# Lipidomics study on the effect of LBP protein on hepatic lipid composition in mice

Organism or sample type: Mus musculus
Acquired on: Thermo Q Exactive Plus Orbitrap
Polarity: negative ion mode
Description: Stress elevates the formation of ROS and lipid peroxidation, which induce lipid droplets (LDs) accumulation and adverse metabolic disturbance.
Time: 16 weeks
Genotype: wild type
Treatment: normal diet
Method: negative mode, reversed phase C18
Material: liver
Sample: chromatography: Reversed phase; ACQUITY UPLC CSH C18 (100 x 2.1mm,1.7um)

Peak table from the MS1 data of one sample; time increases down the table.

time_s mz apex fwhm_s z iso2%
991 301.5414 3.8e4 56 - -
992 494.6141 3.9e4 24 - -
992 223.1322 3.3e4 64 - -
994 561.8368 4.0e4 23 - -
994 298.9999 3.3e4 51 - -
995 370.8838 4.0e4 29 - -
995 605.8846 3.8e4 57 - -
995 475.8832 3.8e4 24 - -
995 656.8091 3.7e4 11 - -
995 427.8595 3.2e4 8 - -
996 511.8490 5.1e4 15 - -
996 523.0857 4.7e4 71 - -
996 460.8221 3.5e4 8 - -
998 223.9763 5.1e4 254 - -
998 459.8810 4.6e4 84 - -
998 570.8339 4.5e4 74 - -
998 456.8102 3.8e4 30 - -
998 286.8595 3.6e4 73 - -
998 433.8338 3.2e4 18 - -
999 476.7945 4.7e4 74 - -
1002 429.8568 5.3e4 32 - -
1002 572.1746 4.1e4 170 - -
1002 411.8780 3.7e4 19 - -
1002 594.8388 3.4e4 12 - -
1003 392.8534 4.5e4 111 - -
1003 562.1457 4.5e4 99 - -
1003 324.8483 3.4e4 8 - -
1005 268.0052 4.0e4 29 - -
1005 253.1062 3.7e4 95 - -
1006 336.9394 3.6e4 11 - -
1006 204.9786 3.6e4 29 - -
1006 219.0644 3.3e4 10 - -
1006 281.2102 3.3e4 100 - -
1007 239.9011 2.2e5 52 - -
1007 377.2703 1.6e5 280 - -
1007 361.1609 1.3e5 8 - -
1007 236.1035 1.0e5 38 - -
1007 207.1008 4.7e4 115 - -
1007 299.1843 4.5e4 29 - -
1007 217.9963 4.2e4 23 - -
1007 283.2257 3.7e4 15 - -
1007 327.9534 3.7e4 14 - -
1007 284.1929 3.6e4 45 - -
1007 324.2520 3.4e4 12 - -
1007 229.1790 3.3e4 8 - -
1010 207.8680 7.4e4 14 - -
1010 331.1740 3.4e4 47 - -
1010 203.0906 3.3e4 167 - -
1011 575.8600 4.1e4 11 - -
1011 272.7960 3.8e4 20 - -
1011 325.1011 3.7e4 40 - -
1011 453.9382 3.2e4 12 - -
1013 588.8945 1.4e5 14 - -
1013 500.8489 8.9e4 12 - -
1013 444.8882 6.8e4 67 - -
1013 434.8593 5.8e4 11 - -
1013 323.9069 4.9e4 10 - -
1013 526.8516 4.8e4 10 - -
1013 458.8645 4.6e4 10 - -
1013 604.8679 4.3e4 8 - -
1013 214.9890 4.3e4 10 - -
1013 230.8981 4.0e4 11 - -
1013 374.8304 3.8e4 11 - -
1013 469.0180 3.5e4 26 - -
1013 650.8645 3.3e4 11 - -
1013 276.0502 3.2e4 33 - -
1014 298.8851 7.0e4 15 - -
1014 512.8753 6.0e4 11 - -
1014 330.8651 5.1e4 10 - -
1014 388.8233 4.6e4 11 - -
1014 724.8686 3.9e4 11 - -
1014 256.8609 3.6e4 8 - -
1014 570.8340 3.3e4 11 - -
1016 374.9040 2.2e5 14 - -
1016 510.8777 1.7e5 14 - -
1016 530.8621 7.7e4 16 - -
1016 598.8504 5.3e4 10 - -
1016 580.8627 4.5e4 11 - -
1016 594.8394 3.9e4 7 - -
1016 588.8214 3.9e4 10 - -
1016 456.8103 3.7e4 10 - -
1016 273.1325 3.5e4 68 - -
1016 554.1138 3.4e4 11 - -
1016 322.9018 3.3e4 13 - -
1016 265.1545 3.2e4 53 - -
1017 443.8624 7.3e4 15 - -
1017 469.1071 6.5e4 14 - -
1017 493.8494 5.1e4 60 - -
1017 511.8490 5.0e4 11 - -
1017 391.8939 3.9e4 10 - -
1017 537.8969 3.7e4 11 - -
1018 364.8752 1.0e5 12 - -
1018 578.8656 1.0e5 16 - -
1018 432.8623 7.9e4 14 - -
1018 398.8521 7.1e4 11 - -
1018 579.2383 4.4e4 12 - -
1018 256.2344 3.4e4 29 - -
1020 298.8525 4.9e4 10 - -
1020 405.2651 4.1e4 102 - -
1020 436.8915 3.7e4 114 - -
